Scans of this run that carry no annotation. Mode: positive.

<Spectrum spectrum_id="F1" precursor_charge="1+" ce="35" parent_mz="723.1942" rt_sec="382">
<MZ>713.783 440.893 513.125 651.161 524.243 693.897 416.397 437.365 604.443</MZ>
<y>100 68 34 27 27 26 18 17 12</y>
</Spectrum>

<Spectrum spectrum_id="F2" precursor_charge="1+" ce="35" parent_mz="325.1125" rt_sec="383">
<MZ>288.874 270.986 268.198 258.757 163.121 144.996 269.333 253.060 127.045 307.047 288.008</MZ>
<y>100 28 23 15 14 11 9 9 9 8 7</y>
</Spectrum>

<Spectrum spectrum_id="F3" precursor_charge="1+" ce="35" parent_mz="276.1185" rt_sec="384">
<MZ>147.090 130.140</MZ>
<y>100 32</y>
</Spectrum>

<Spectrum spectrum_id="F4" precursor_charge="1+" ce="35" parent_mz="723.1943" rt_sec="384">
<MZ>500.279</MZ>
<y>100</y>
</Spectrum>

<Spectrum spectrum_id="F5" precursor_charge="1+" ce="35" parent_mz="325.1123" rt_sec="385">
<MZ>288.842 271.016 268.187 258.847 163.134 145.097 288.036 269.271 127.166 253.110 306.969 247.159</MZ>
<y>100 28 26 17 17 12 11 10 10 9 8 5</y>
</Spectrum>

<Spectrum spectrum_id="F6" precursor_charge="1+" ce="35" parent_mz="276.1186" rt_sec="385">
<MZ>147.109 130.098</MZ>
<y>100 31</y>
</Spectrum>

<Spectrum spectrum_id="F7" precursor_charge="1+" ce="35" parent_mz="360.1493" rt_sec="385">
<MZ>324.951 342.795 324.108 288.982 341.959 307.003 180.067 306.374 162.923 198.148 127.136</MZ>
<y>100 56 19 15 9 8 6 5 5 5 5</y>
</Spectrum>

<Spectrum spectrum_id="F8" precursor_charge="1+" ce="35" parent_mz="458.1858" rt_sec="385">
<MZ>424.961 277.767 295.915 224.090 276.792</MZ>
<y>100 65 61 39 30</y>
</Spectrum>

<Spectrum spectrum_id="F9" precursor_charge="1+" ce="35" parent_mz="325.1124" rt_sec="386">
<MZ>289.012 270.946 162.931 268.175 259.020 145.015 253.038 127.140 307.139 269.227 247.061</MZ>
<y>100 34 24 21 18 16 12 10 10 9 8</y>
</Spectrum>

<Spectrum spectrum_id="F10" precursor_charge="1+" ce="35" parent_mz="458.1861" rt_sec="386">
<MZ>324.749 133.985 161.159 202.240</MZ>
<y>100 46 30 21</y>
</Spectrum>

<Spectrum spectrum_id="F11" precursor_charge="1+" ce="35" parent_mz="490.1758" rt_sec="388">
<MZ>148.106 310.287</MZ>
<y>100 4</y>
</Spectrum>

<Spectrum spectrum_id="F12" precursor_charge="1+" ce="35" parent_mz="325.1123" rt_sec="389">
<MZ>288.924 268.213 270.999 288.257 162.956 269.243 144.991 252.955 307.036 127.135 259.174 216.949 247.043</MZ>
<y>100 69 35 25 24 20 17 13 12 11 9 5 4</y>
</Spectrum>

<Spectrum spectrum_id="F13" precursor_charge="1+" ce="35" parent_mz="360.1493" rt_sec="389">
<MZ>324.745 342.834 289.060 306.954 342.000 163.009 180.120 198.173</MZ>
<y>100 48 11 8 8 5 5 5</y>
</Spectrum>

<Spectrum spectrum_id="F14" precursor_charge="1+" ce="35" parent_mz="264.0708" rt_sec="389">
<MZ>246.030 228.004</MZ>
<y>100 21</y>
</Spectrum>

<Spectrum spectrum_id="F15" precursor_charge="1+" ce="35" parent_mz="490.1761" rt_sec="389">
<MZ>148.150 309.943</MZ>
<y>100 7</y>
</Spectrum>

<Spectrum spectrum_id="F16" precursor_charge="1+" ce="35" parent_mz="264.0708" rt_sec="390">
<MZ>246.051 228.074</MZ>
<y>100 22</y>
</Spectrum>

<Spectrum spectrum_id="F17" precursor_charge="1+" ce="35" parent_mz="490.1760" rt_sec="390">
<MZ>148.034 309.711</MZ>
<y>100 6</y>
</Spectrum>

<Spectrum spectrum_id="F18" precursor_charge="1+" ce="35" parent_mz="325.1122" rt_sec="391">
<MZ>268.156 269.131 289.062 212.141 271.099 282.098 163.026</MZ>
<y>100 51 14 5 5 4 4</y>
</Spectrum>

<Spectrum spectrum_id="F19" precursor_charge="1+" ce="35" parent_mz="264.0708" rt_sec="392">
<MZ>246.050 228.114</MZ>
<y>100 22</y>
</Spectrum>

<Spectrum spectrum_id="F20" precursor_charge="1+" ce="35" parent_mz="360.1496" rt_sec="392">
<MZ>324.766 342.852 289.064 306.737 342.047 198.116 180.133</MZ>
<y>100 45 11 9 8 5 4</y>
</Spectrum>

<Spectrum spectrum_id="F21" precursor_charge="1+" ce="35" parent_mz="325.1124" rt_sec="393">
<MZ>268.215 269.278 288.997 212.195</MZ>
<y>100 53 15 5</y>
</Spectrum>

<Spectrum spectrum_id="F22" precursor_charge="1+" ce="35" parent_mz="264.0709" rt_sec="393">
<MZ>246.030 228.069</MZ>
<y>100 22</y>
</Spectrum>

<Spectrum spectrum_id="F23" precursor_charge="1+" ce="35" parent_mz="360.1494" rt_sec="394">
<MZ>324.819 342.979 288.874 342.223 306.786 198.146</MZ>
<y>100 39 15 9 8 5</y>
</Spectrum>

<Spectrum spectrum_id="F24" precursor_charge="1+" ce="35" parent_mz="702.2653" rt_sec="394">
<MZ>453.391 396.951 684.451 609.853</MZ>
<y>100 52 28 23</y>
</Spectrum>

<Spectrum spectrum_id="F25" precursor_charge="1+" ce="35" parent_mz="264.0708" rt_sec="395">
<MZ>246.026 228.128 200.198</MZ>
<y>100 22 4</y>
</Spectrum>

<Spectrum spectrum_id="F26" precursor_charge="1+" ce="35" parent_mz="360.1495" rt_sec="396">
<MZ>324.890 342.915 324.229 342.257 289.062 198.055 180.046 306.971 258.806 162.920 127.154 306.318 144.959</MZ>
<y>100 51 31 20 14 8 8 6 5 5 5 4 4</y>
</Spectrum>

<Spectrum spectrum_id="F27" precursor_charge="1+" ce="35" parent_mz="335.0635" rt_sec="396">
<MZ>123.107</MZ>
<y>100</y>
</Spectrum>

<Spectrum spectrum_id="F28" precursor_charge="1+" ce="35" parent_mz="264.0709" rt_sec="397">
<MZ>245.994 228.071</MZ>
<y>100 23</y>
</Spectrum>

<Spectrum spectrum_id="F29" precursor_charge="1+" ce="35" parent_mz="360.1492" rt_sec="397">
<MZ>324.959 342.829 324.144 288.900 342.195 180.015 198.090 306.790 162.986 127.141</MZ>
<y>100 46 19 12 11 10 8 7 4 4</y>
</Spectrum>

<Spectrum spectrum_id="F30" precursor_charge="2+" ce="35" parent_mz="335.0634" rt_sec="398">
<MZ>123.094</MZ>
<y>100</y>
</Spectrum>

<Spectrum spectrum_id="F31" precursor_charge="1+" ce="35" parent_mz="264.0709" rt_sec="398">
<MZ>246.057 228.089 200.078</MZ>
<y>100 20 4</y>
</Spectrum>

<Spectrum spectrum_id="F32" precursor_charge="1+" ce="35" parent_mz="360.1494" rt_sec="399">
<MZ>324.822 342.794 289.085 198.101 180.133 341.869 307.028 163.072 145.002</MZ>
<y>100 46 9 7 6 6 5 4 4</y>
</Spectrum>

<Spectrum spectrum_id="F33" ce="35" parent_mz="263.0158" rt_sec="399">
<MZ>245.095 227.006 228.097 217.201 185.149 203.200 148.171</MZ>
<y>100 27 10 8 7 6 4</y>
</Spectrum>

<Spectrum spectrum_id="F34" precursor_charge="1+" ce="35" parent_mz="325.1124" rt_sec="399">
<MZ>268.161 269.214 289.090 306.910</MZ>
<y>100 38 8 5</y>
</Spectrum>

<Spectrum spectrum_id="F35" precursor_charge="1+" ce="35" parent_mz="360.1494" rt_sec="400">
<MZ>324.975 342.834 324.293 288.844 180.007 198.133 306.990 162.936 144.998</MZ>
<y>100 53 12 12 8 7 6 5 4</y>
</Spectrum>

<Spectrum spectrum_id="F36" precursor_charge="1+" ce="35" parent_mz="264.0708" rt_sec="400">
<MZ>246.064 228.139 200.178 245.162</MZ>
<y>100 26 6 4</y>
</Spectrum>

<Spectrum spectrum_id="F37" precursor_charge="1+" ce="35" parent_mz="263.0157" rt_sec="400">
<MZ>245.037 228.102 227.036 134.152 203.141 199.101 185.114 217.092</MZ>
<y>100 19 19 15 7 6 6 4</y>
</Spectrum>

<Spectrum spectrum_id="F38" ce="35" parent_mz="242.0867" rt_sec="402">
<MZ>224.081 198.088 225.039 180.182 188.987 156.199 152.111 110.130 206.989</MZ>
<y>100 61 33 25 14 13 13 11 8</y>
</Spectrum>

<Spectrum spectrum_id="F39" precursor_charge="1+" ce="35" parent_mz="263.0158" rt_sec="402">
<MZ>245.117 227.105 228.132 134.172 202.828 199.073 148.127 130.142 185.202</MZ>
<y>100 21 13 7 5 5 5 5 5</y>
</Spectrum>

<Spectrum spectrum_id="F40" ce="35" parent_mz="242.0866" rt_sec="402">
<MZ>224.045 198.082 224.896 180.189 152.178 156.162 188.993 206.875</MZ>
<y>100 82 44 32 14 14 14 13</y>
</Spectrum>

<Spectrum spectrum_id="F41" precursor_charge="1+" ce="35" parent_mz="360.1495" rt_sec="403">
<MZ>324.947 342.954 324.198 342.246 306.739 180.174 198.117 289.216 162.946 276.755 127.109</MZ>
<y>100 56 22 13 12 11 11 9 8 7 6</y>
</Spectrum>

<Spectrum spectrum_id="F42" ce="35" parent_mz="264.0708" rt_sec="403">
<MZ>246.071 227.989 200.105 198.099 218.107</MZ>
<y>100 29 12 6 6</y>
</Spectrum>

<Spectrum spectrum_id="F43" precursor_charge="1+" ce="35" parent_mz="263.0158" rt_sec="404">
<MZ>245.071 226.890 147.193 228.159 147.960 130.093 246.156 134.045</MZ>
<y>100 31 11 6 5 5 5 5</y>
</Spectrum>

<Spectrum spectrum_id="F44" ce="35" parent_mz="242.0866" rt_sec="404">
<MZ>198.090 224.051 180.183 224.978 152.171 156.193 206.973 188.995</MZ>
<y>100 100 42 31 21 20 15 12</y>
</Spectrum>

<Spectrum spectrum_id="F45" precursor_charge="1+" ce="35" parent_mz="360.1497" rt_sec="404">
<MZ>324.818 342.894 288.909 324.096 198.036 306.728 180.139 276.813 162.963 342.280</MZ>
<y>100 51 14 10 8 8 7 6 6 4</y>
</Spectrum>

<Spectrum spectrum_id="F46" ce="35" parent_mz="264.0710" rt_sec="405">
<MZ>246.119 228.062 200.154 218.209 229.067 216.024 148.122 174.101</MZ>
<y>100 39 14 12 7 7 4 4</y>
</Spectrum>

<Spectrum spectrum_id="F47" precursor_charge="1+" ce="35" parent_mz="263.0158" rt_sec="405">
<MZ>245.125 227.000 217.136 228.237 134.173 148.148 203.177</MZ>
<y>100 36 20 19 8 7 6</y>
</Spectrum>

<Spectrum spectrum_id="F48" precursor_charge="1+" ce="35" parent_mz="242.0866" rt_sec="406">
<MZ>198.096 224.079 180.147 224.943 152.100 110.094 207.023 189.025</MZ>
<y>100 82 45 31 21 19 10 10</y>
</Spectrum>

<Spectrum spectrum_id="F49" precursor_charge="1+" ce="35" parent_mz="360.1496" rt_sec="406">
<MZ>324.838 342.844 342.005 289.122 324.073 306.719 198.152 180.178 136.040 162.921</MZ>
<y>100 41 14 10 9 9 8 8 5 4</y>
</Spectrum>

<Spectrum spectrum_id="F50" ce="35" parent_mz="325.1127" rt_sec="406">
<MZ>268.128 269.254 306.925 288.978</MZ>
<y>100 28 8 6</y>
</Spectrum>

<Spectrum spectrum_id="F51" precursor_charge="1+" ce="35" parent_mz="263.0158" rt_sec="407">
<MZ>245.113 227.109 217.139 147.130 148.142 228.126 130.134 209.166 134.137 199.251 185.229 245.946 200.996</MZ>
<y>100 47 38 30 15 15 12 10 9 8 7 6 5</y>
</Spectrum>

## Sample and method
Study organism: Brassica oleracea var. capitata
Mass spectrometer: LTQ-FT (Thermo Fisher Scientific)
Sample: cultivar: Kinkei201gou; organism: Brassica oleracea var. capitata; tissue: leaf
Study: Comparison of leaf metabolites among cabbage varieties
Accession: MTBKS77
